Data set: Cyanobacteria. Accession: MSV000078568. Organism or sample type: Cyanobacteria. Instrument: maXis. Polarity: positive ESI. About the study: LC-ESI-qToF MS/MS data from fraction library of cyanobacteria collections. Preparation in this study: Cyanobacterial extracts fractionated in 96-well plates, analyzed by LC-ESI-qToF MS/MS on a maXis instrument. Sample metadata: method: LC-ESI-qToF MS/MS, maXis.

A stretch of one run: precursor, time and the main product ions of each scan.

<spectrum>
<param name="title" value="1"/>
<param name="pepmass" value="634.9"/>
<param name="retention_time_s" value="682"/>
<moz>227.0 362.9 430.9 159.0 498.9 634.9 430.7 309.3 265.2 353.0 569.3 572.3 195.5 228.0 591.0 121.4 566.9 311.3 498.8 225.0 542.4 631.4 139.0 428.9 106.9 226.6 633.2 632.4</moz>
<abundance>1000 668 510 341 238 134 132 120 103 99 97 97 95 95 93 91 85 83 83 81 81 79 78 78 74 74 74 72</abundance>
</spectrum>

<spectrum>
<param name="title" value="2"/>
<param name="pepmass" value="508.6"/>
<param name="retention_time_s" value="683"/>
<moz>508.6 506.6 256.3 226.9 506.5 508.5 237.0 184.9 303.0 508.3 483.2 228.2 202.0 475.3 159.0 439.2 250.3 284.3 176.2 183.1 256.3 377.0 465.8 399.8 506.5 286.9 337.5 340.4</moz>
<abundance>1000 115 79 76 70 70 65 61 61 61 60 58 57 57 56 55 52 52 51 51 51 51 51 48 48 47 46 46</abundance>
</spectrum>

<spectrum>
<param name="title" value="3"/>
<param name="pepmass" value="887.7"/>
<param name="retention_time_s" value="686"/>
<moz>887.7 226.9 884.6 775.5 885.6 776.5 362.9 330.5 887.8 201.0 336.9 887.4 211.1 825.6 119.0 159.0 273.3 370.9 439.1 682.4 774.5 255.1 330.2 498.9 608.3 770.9 348.2 379.9</moz>
<abundance>1000 223 203 162 117 67 52 46 46 41 41 41 40 40 39 39 39 38 38 38 37 36 36 36 36 36 35 35</abundance>
</spectrum>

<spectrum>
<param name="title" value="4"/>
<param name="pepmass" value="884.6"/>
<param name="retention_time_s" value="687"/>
<moz>884.6 824.6 226.9 775.5 663.4 881.6 494.5 375.2 374.2 776.5 456.8 228.0 484.8 882.6 498.9 762.2 294.9 348.2 173.1 328.2 585.9 307.1 376.2 721.3 566.9 868.8 159.0 201.0</moz>
<abundance>1000 594 547 526 303 303 291 286 273 265 244 231 226 226 222 222 218 209 205 205 205 201 201 201 197 197 192 192</abundance>
</spectrum>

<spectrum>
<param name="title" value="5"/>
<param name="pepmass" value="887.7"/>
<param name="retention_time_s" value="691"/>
<moz>887.7 884.6 775.5 227.0 430.9 243.9 776.5 885.6 663.4 197.1 118.8 820.7 885.7 159.0 441.0 281.9 514.8 242.9 310.2 634.4 836.8 356.1 692.8 777.6 888.0 362.9 495.6 521.2</moz>
<abundance>1000 133 95 81 61 59 59 56 56 29 25 25 25 25 25 24 24 24 23 23 23 22 22 22 22 22 22 22</abundance>
</spectrum>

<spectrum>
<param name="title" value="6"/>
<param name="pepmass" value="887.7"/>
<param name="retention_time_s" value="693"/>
<moz>887.7 227.0 775.5 885.6 884.6 776.5 430.9 885.5 367.9 159.0 328.2 362.9 777.6 713.5 888.0 663.4 566.9 184.9 320.9 664.4 377.3 663.9 438.5 590.2 441.0 400.2 272.2 421.1</moz>
<abundance>1000 143 106 77 65 45 44 43 42 41 39 35 34 33 32 32 31 30 28 27 25 25 25 25 24 23 23 23</abundance>
</spectrum>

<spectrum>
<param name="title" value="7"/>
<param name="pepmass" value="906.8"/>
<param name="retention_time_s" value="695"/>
<moz>227.0 634.9 362.9 430.9 904.6 903.6 575.3 702.9 566.9 770.9 838.8 515.2 576.3 159.0 498.9 661.3 903.7 904.7 904.7 298.9 487.2 771.9 841.8 516.2 520.2 615.3 279.1 307.1</moz>
<abundance>1000 312 284 245 233 225 216 173 156 117 106 98 98 97 93 92 88 86 80 76 76 76 74 73 69 63 62 62</abundance>
</spectrum>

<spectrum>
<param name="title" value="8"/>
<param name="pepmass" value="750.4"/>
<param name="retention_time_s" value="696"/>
<moz>709.4 711.4 710.4 712.4 747.8 159.0 746.9 693.4 227.0 748.7 430.9 748.9 494.6 711.4 747.6 200.1 294.9 447.9 511.0 187.1 515.9 615.2 634.9 135.0 285.1 709.7 218.9 750.5</moz>
<abundance>1000 661 344 216 204 173 151 150 146 139 130 119 114 114 110 99 92 92 90 86 86 86 83 81 81 81 76 76</abundance>
</spectrum>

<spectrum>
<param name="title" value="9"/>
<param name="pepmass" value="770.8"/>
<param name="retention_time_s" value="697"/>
<moz>227.0 498.9 159.0 362.9 430.9 566.9 634.9 431.9 499.9 473.1 704.5 703.5 768.6 188.0 264.2 178.5 235.1 211.0 352.9 771.2 291.3 565.9 702.9 591.4 95.7 148.1 278.2 717.5</moz>
<abundance>1000 425 351 327 327 156 150 144 140 135 129 127 115 107 105 103 101 99 99 97 96 90 90 88 86 86 86 86</abundance>
</spectrum>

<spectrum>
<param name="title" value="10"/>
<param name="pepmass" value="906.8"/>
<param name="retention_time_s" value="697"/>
<moz>227.0 903.6 702.9 362.9 662.3 904.6 634.9 661.3 575.3 515.2 904.6 430.9 770.8 566.9 576.3 906.6 159.0 838.8 547.3 577.3 871.5 516.2 487.2 473.2 660.3 618.4 730.5 907.2</moz>
<abundance>1000 359 324 286 271 251 242 219 194 174 158 150 149 145 142 128 120 101 96 95 93 92 86 85 85 82 80 80</abundance>
</spectrum>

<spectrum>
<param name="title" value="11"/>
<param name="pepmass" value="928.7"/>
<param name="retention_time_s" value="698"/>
<moz>926.7 928.7 323.1 227.0 305.1 259.1 501.3 566.9 925.6 519.4 869.6 653.3 871.6 814.5 593.3 456.8 504.2 50.4 159.1 594.3 868.6 872.6 173.1 261.1 303.9 566.2 607.2 503.2</moz>
<abundance>1000 831 490 377 377 338 315 263 250 234 234 230 230 224 221 208 208 195 195 195 188 188 182 182 182 182 179 169</abundance>
</spectrum>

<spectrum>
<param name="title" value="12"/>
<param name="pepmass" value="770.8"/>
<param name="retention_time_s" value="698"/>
<moz>227.0 430.9 362.9 566.9 159.0 634.9 498.9 108.1 160.0 567.9 703.5 705.0 483.2 701.4 157.0 212.4 227.2 111.3 317.2 431.9 591.4 437.2 595.4 602.4 388.9 157.1 501.0 500.9</moz>
<abundance>1000 325 296 285 268 230 175 173 170 164 109 100 99 97 91 91 91 89 89 89 89 88 86 86 84 82 82 78</abundance>
</spectrum>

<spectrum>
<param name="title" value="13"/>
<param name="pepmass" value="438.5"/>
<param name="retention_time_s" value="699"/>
<moz>438.5 371.2 423.9 283.6 97.1 137.0 362.9 370.9 438.1 125.1 184.9 395.3 303.0 329.1 372.2 381.7 203.0 356.1 438.4 371.2</moz>
<abundance>1000 85 80 79 75 72 65 65 63 60 60 57 56 56 56 53 52 52 52 36</abundance>
</spectrum>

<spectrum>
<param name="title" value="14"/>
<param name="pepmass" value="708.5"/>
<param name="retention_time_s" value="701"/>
<moz>495.3 708.5 663.5 551.3 496.3 439.2 664.5 552.3 607.4 665.5 553.3 440.2 608.4 441.2 705.5 670.5 704.5 497.3 383.1 593.4 415.2 378.2 706.5 384.1 327.1 687.5 663.6 159.0</moz>
<abundance>1000 845 562 480 349 336 265 169 151 121 112 69 67 57 55 36 36 35 34 33 31 30 30 30 29 28 24 23</abundance>
</spectrum>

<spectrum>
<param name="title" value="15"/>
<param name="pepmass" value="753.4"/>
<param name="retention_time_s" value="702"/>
<moz>685.4 686.4 711.4 709.4 710.4 753.4 227.0 687.4 94.1 750.5 712.4 693.4 751.5 430.9 685.6 303.5 401.9 751.5 242.9 413.2 338.3 446.6 258.0 281.2 636.9 695.3 361.2 362.9</moz>
<abundance>1000 520 341 238 188 117 113 96 94 72 71 62 61 58 55 51 48 48 47 47 45 44 42 42 42 42 41 40</abundance>
</spectrum>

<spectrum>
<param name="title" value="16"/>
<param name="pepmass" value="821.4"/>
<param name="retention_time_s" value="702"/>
<moz>685.4 686.4 227.0 688.5 687.4 157.1 163.1 818.6 821.7 821.4 160.1 161.1 821.6 146.1 709.5 243.9 706.6 613.3 469.5 629.3 310.9 228.0 258.2 418.3 107.3 159.6 160.1 233.0</moz>
<abundance>1000 618 311 173 155 139 122 122 121 103 97 94 85 79 79 76 75 73 72 72 70 69 69 69 66 66 66 66</abundance>
</spectrum>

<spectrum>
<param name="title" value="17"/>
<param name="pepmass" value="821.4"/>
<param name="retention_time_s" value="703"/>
<moz>685.4 686.4 227.0 687.4 161.1 162.1 819.6 664.5 48.3 362.9 821.4 488.8 158.1 774.9 457.3 276.9 594.4 685.1 595.3 402.3 447.9 547.8 413.0 548.4 137.1 515.9 654.1 200.9</moz>
<abundance>1000 312 240 218 121 112 98 83 79 74 74 68 67 65 63 62 62 61 59 58 58 58 57 57 56 56 56 54</abundance>
</spectrum>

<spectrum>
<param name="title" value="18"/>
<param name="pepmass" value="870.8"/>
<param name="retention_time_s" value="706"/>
<moz>227.0 430.9 566.9 498.9 362.9 201.0 702.9 297.1 645.1 867.6 829.0 685.5 184.1 307.1 223.0 665.0 159.0 243.1 494.6 264.1 544.4 620.8 211.1 322.2 735.4 447.3 556.4 243.9</moz>
<abundance>1000 558 451 241 230 179 135 126 115 113 111 104 102 102 100 100 97 97 97 95 95 95 93 93 93 91 91 89</abundance>
</spectrum>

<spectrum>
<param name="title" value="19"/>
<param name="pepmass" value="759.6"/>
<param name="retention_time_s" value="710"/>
<moz>759.6 647.4 648.5 535.3 227.0 649.5 757.0 536.3 216.9 430.9 517.3 405.2 759.8 423.2 685.4 758.0 663.4 727.5 470.6 490.9 591.8 728.5 257.0 535.1 587.2 294.9 524.8 701.6</moz>
<abundance>1000 115 89 76 59 45 32 29 26 25 25 23 23 21 20 19 19 18 18 18 18 17 17 17 17 16 16 16</abundance>
</spectrum>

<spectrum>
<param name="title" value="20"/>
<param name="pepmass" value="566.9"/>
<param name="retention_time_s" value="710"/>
<moz>227.0 362.9 159.0 430.9 566.6 294.9 564.6 363.9 46.4 527.5 227.3 282.3 194.2 498.9 525.2 431.9 313.0 360.9 254.3 284.3 466.5 214.1 496.8 339.4 161.0 228.9 381.3 431.7</moz>
<abundance>1000 693 624 589 222 193 138 101 99 97 95 95 92 88 88 86 84 84 79 79 77 75 73 72 70 68 68 68</abundance>
</spectrum>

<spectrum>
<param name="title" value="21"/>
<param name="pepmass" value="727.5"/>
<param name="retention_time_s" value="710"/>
<moz>685.4 686.4 687.4 727.5 688.4</moz>
<abundance>1000 494 101 47 23</abundance>
</spectrum>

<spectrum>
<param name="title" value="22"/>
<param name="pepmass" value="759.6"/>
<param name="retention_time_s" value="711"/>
<moz>759.6 647.4 648.4 535.3 227.0 517.3 536.3 650.4 556.9 757.5 756.5 649.5 757.0 423.2 111.1 303.2 319.3 757.6 184.9 625.9 404.9 160.0 406.6 230.9 340.7 495.3 490.9 321.2</moz>
<abundance>1000 217 73 66 40 30 23 19 18 17 17 16 16 15 13 13 13 13 13 13 12 12 12 12 12 12 11 11</abundance>
</spectrum>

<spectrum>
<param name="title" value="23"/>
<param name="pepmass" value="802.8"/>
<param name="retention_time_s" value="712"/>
<moz>227.0 159.0 498.9 362.9 430.9 500.9 799.6 800.6 298.6 136.1 722.6 566.9 528.9 117.7 319.2 431.9 71.7 151.1 462.2 631.4 661.8 686.4 136.9 157.0 258.1 802.4 556.8 559.5</moz>
<abundance>1000 342 300 261 223 144 126 113 111 103 103 99 97 95 95 91 89 87 87 87 87 87 85 85 85 85 83 81</abundance>
</spectrum>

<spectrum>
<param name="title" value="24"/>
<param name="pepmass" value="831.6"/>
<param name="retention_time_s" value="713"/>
<moz>831.6 226.9 719.5 362.9 720.5 589.3 566.9 159.0 760.6 216.9 430.9 759.6 773.6 775.5 60.6 499.9 556.9 265.1 701.5 761.6 831.5 402.0 607.3 765.5 488.8 205.1 226.1 625.8</moz>
<abundance>1000 253 216 104 97 93 84 83 74 72 69 66 62 58 57 57 57 56 55 55 54 51 51 51 50 49 49 49</abundance>
</spectrum>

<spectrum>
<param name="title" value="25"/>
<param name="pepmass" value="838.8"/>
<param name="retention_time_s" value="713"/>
<moz>227.0 702.9 566.9 159.0 634.9 770.9 835.7 362.9 498.9 430.9 228.0 294.9 171.1 834.6 314.4 249.1 348.7 365.1 567.9 535.3 472.2 820.6 833.6 268.0 771.9 214.3 222.1 464.9</moz>
<abundance>1000 293 244 177 156 150 131 117 116 112 111 86 77 76 73 69 69 66 66 63 62 62 62 61 61 59 58 58</abundance>
</spectrum>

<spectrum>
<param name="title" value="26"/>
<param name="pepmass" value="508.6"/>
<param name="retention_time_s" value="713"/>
<moz>508.6 506.6 256.3 226.9 508.4 488.9 270.9 305.2 368.3 189.7 186.2 265.2 352.0 256.3 422.8 504.4 426.9 189.0 256.2 438.2 318.9 442.1 439.2 307.9 248.9 298.0 439.1 464.5</moz>
<abundance>1000 135 92 91 91 82 74 74 71 70 68 67 67 65 64 64 62 61 61 61 59 59 57 56 54 54 53 53</abundance>
</spectrum>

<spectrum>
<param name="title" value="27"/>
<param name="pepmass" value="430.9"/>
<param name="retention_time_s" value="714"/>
<moz>227.0 159.0 229.0 294.9 428.4 364.9 102.3 49.1 296.3 300.1 61.2 121.1 264.1 179.0 225.1 321.1 361.2 93.4 228.0 302.2 427.8 320.9 362.9 361.2 361.3 431.2 429.3 431.2</moz>
<abundance>1000 224 99 71 59 56 55 52 52 52 50 50 49 48 48 48 48 46 46 46 46 45 45 44 42 39 38 33</abundance>
</spectrum>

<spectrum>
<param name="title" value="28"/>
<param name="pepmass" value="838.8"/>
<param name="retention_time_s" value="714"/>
<moz>226.9 634.9 430.9 566.9 702.9 159.0 362.9 294.9 498.9 431.9 228.0 303.1 635.9 770.8 386.2 160.0 634.6 333.4 770.9 835.6 494.6 394.2 567.9 292.9 279.1 412.7 564.9 285.1</moz>
<abundance>1000 423 415 328 253 219 184 156 139 101 95 89 89 89 87 86 86 84 84 84 81 78 78 75 73 73 72 70</abundance>
</spectrum>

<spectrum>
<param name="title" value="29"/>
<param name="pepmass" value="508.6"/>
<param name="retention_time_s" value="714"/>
<moz>508.6 256.3 506.6 494.3 506.5 505.5 498.9 227.0 305.1 465.5 306.9 471.8 505.6 159.0 228.2 330.8 375.0 506.3 248.2 371.2 439.1 492.9 496.7 310.3 176.0 270.3 432.6 266.3</moz>
<abundance>1000 137 117 114 114 106 101 95 92 92 90 88 88 86 86 86 82 81 79 79 79 79 79 73 70 70 70 66</abundance>
</spectrum>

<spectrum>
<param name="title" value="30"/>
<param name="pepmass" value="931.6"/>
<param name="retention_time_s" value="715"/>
<moz>931.6 928.7 929.7 227.0 323.1 871.6 305.1 872.6 759.5 362.9 927.7 430.9 277.1 324.1 159.0 653.3 259.1 820.5 872.6 647.4 228.0 252.3 288.2 593.3 702.9 760.5 199.1 298.8</moz>
<abundance>1000 611 452 304 228 198 162 117 84 81 80 78 76 76 72 70 66 66 65 60 55 55 55 55 55 55 54 54</abundance>
</spectrum>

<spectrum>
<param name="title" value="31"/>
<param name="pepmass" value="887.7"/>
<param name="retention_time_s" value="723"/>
<moz>887.7 227.0 775.5 776.5 885.7 663.4 430.9 159.0 832.6 191.1 549.2 884.6 242.9 362.9 277.8 347.2 777.5 469.0 680.5 147.1 175.9 887.9 609.3 719.9 831.6 511.8 336.9 447.9</moz>
<abundance>1000 191 117 52 47 40 34 34 25 24 24 24 22 22 22 21 21 21 21 20 20 20 20 20 20 20 19 19</abundance>
</spectrum>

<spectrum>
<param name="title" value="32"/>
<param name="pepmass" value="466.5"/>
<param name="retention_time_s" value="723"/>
<moz>466.5 466.3 242.3 227.0 270.3 203.1 315.1 466.4 178.1 266.0 159.0 335.1 227.7 244.3 425.4 466.2 53.6 309.2 409.7 449.2 464.4 242.2 464.4 169.0 271.3 464.5</moz>
<abundance>1000 60 47 38 33 28 25 25 25 25 24 24 23 23 23 23 23 23 23 21 21 21 21 20 20 16</abundance>
</spectrum>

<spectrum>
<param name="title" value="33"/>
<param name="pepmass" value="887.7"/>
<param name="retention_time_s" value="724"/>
<moz>887.7 227.0 775.5 159.0 885.6 776.5 884.7 609.3 362.9 228.0 703.5 777.5 430.9 719.9 551.3 505.6 737.8 885.7 477.2 777.9 678.7 177.1 230.1 257.0 421.2 550.3 644.5 842.7</moz>
<abundance>1000 118 83 54 42 39 27 25 23 21 21 20 19 18 18 18 16 16 16 16 16 15 15 15 15 15 15 15</abundance>
</spectrum>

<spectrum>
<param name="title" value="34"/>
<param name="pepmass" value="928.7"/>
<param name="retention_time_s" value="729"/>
<moz>928.7 305.1 227.0 323.1 926.7 872.6 871.6 287.1 277.1 260.1 759.5 868.7 77.7 362.2 756.5 593.3 871.7 344.1 363.5 111.1 148.1 467.3 242.9 342.1 235.2 244.1 261.1 521.3</moz>
<abundance>1000 502 454 433 277 238 223 217 202 187 150 148 138 133 133 131 117 113 108 104 104 104 102 102 100 100 100 100</abundance>
</spectrum>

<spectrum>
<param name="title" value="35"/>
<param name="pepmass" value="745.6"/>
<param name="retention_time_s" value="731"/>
<moz>745.6 521.3 633.4 227.0 709.4 159.0 634.4 446.9 214.2 635.5 524.3 362.9 472.9 540.9 260.9 386.9 390.8 504.8 523.3 707.5 133.0 342.9 464.4 574.2 474.9 301.2 743.5 228.0</moz>
<abundance>1000 214 204 144 109 92 92 91 85 84 80 79 74 66 63 58 58 58 58 58 57 57 57 57 56 55 55 54</abundance>
</spectrum>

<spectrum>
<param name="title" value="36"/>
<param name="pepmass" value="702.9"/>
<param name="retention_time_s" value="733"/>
<moz>430.9 227.0 362.9 498.9 159.0 700.7 566.9 592.4 431.9 432.9 156.1 700.0 442.9 479.3 599.4 635.9 140.1 135.4 149.0 228.0 699.5 699.6 475.5 302.4 165.2 569.3 336.9 568.9</moz>
<abundance>1000 920 452 318 300 232 192 174 123 122 111 102 100 96 96 89 87 85 85 85 85 85 83 82 80 80 78 78</abundance>
</spectrum>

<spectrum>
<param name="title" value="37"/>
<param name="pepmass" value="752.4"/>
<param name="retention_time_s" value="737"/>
<moz>709.4 710.4 711.4 226.9 712.4 693.4 749.5 695.3 632.4 329.1 242.9 430.9 711.7 661.5 325.2 713.4 655.3 521.9 579.4 298.0 510.6 695.4 317.1 401.2 253.1 429.3 179.1 294.9</moz>
<abundance>1000 687 687 285 220 182 105 95 89 88 79 79 79 78 77 77 74 72 72 68 68 67 64 64 62 62 61 61</abundance>
</spectrum>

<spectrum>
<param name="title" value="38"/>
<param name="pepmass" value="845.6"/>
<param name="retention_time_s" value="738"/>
<moz>845.6 733.5 842.7 226.9 734.5 491.2 843.6 279.1 786.6 362.9 621.4 735.5 294.9 598.0 779.5 327.2 521.3 731.5 351.2 785.6 609.9 641.2 730.5 845.7 203.2 242.9 492.2 435.2</moz>
<abundance>1000 299 243 152 137 130 119 110 110 92 90 90 77 74 74 73 71 71 70 69 67 66 66 66 65 65 65 63</abundance>
</spectrum>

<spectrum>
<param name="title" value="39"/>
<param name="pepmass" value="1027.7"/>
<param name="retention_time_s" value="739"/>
<moz>1027.7 227.0 418.2 966.7 419.2 362.9 372.2 570.3 430.9 400.2 967.7 914.6 927.9 1024.8 309.2 887.7 308.0 858.6 446.2 336.3 634.9 197.6 298.2 382.2 587.4 915.4 1025.7 135.0</moz>
<abundance>1000 283 240 233 165 147 143 134 132 130 127 121 119 117 106 103 101 101 94 92 92 90 90 90 88 88 88 86</abundance>
</spectrum>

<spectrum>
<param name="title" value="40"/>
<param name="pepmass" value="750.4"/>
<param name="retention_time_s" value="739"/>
<moz>709.4 710.4 711.4 712.4 746.6 693.4 746.8 713.4 227.0 159.0 228.9 747.6 710.7 653.3 747.8 748.6 750.4 430.9 711.5 321.3 209.1 709.7 389.5 447.9 709.0 710.5 495.6 184.9</moz>
<abundance>1000 409 370 164 63 53 50 42 40 37 37 36 33 32 28 28 28 25 25 24 24 24 23 23 23 23 22 22</abundance>
</spectrum>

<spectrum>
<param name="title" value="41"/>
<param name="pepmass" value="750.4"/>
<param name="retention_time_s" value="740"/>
<moz>709.4 711.4 710.4 712.4 693.4 713.4 227.0 695.4 694.4 750.4</moz>
<abundance>1000 470 317 175 68 60 54 42 35 26</abundance>
</spectrum>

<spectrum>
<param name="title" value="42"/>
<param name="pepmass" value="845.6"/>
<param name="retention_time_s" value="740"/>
<moz>845.6 733.5 842.6 279.1 843.6 786.6 227.0 730.5 336.9 621.4 673.5 362.9 235.1 734.5 785.6 207.1 735.5 233.1 845.8 391.2 509.3 362.2 775.0 251.1 297.1 506.3 842.9 341.2</moz>
<abundance>1000 296 286 146 138 134 127 122 121 100 78 74 72 71 69 63 62 60 58 53 53 52 51 50 49 49 48 47</abundance>
</spectrum>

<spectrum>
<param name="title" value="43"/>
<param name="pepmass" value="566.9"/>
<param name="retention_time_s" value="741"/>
<moz>227.0 362.9 430.9 159.0 294.9 566.6 498.9 364.9 501.0 363.9 432.9 108.0 431.9 236.4 160.0 565.4 194.5 231.4 429.2 293.1 257.3 495.5 287.3 548.6 91.0 534.4 565.2 566.9</moz>
<abundance>1000 665 482 211 187 101 83 78 70 65 54 53 53 48 44 43 41 40 40 39 38 38 37 37 36 36 36 36</abundance>
</spectrum>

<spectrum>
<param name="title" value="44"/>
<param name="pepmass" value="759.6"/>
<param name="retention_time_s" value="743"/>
<moz>759.6 227.0 648.5 647.4 757.0 423.2 430.9 714.4 756.5 757.5 488.9 624.8 575.4 757.6 626.9 759.7 283.1 756.7 235.0 553.0 336.2 190.2 266.0 466.5 688.8 326.9 741.6 759.9</moz>
<abundance>1000 376 240 186 186 161 140 138 138 132 126 122 120 118 103 99 95 93 91 91 89 87 87 87 87 85 85 85</abundance>
</spectrum>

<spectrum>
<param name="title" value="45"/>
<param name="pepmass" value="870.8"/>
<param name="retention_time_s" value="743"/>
<moz>227.0 566.9 362.9 294.9 702.9 567.9 430.9 159.0 634.9 831.3 592.3 707.0 834.9 337.2 833.6 146.1 256.9 717.4 353.1 830.3 629.6 839.8 867.6 167.0 364.9 205.1 422.9 274.1</moz>
<abundance>1000 330 206 197 173 163 159 131 130 120 103 103 103 101 96 94 94 94 92 92 90 88 88 86 84 83 83 81</abundance>
</spectrum>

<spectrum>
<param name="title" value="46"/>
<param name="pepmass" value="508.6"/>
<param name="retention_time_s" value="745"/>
<moz>508.6 238.3 506.5 506.6 508.3 498.1 259.1 440.2 464.5 381.3 254.3 303.1 336.8 439.1 506.3 285.3 505.3 135.0 227.0 284.3 146.5 159.0 199.6 305.0 454.5 138.1 326.3 453.8</moz>
<abundance>1000 169 158 137 98 94 92 92 92 90 88 88 86 86 86 83 83 81 81 81 79 79 75 73 73 71 71 69</abundance>
</spectrum>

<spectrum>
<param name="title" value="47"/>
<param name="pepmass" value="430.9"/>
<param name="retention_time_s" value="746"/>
<moz>227.0 159.0 362.9 47.7 311.3 294.9 193.8 162.2 428.3 228.0 363.9 395.1 91.0 211.7 229.0 92.6 292.9 77.9 371.2 144.7 227.0 431.3 428.4</moz>
<abundance>1000 200 109 80 79 68 58 56 56 55 55 55 53 53 53 52 51 48 47 46 46 42 35</abundance>
</spectrum>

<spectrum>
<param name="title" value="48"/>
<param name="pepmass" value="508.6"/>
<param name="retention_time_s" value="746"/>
<moz>508.6 506.6 226.9 135.3 271.3 232.1 153.1 506.8 324.6 437.2 256.3 184.9 189.0 133.1 285.3 492.6 357.7 234.9 254.3 439.1 496.6 506.3 216.9 240.3 282.3 371.2 508.8 256.3</moz>
<abundance>1000 215 123 107 104 100 93 88 86 84 82 81 81 79 79 79 77 75 75 75 73 73 72 72 72 68 66 64</abundance>
</spectrum>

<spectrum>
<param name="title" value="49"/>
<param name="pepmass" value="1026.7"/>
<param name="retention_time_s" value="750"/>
<moz>1026.7 227.0 362.9 430.9 967.7 294.9 968.7 494.6 495.6 407.2 326.2 157.1 966.7 517.8 760.8 522.3 719.8 228.0 592.8 478.8 839.8 854.6 844.8 937.8 177.1 1022.8 337.2 508.3</moz>
<abundance>1000 307 262 223 169 129 125 118 110 101 99 97 97 96 94 92 90 88 88 84 84 84 82 82 81 81 79 79</abundance>
</spectrum>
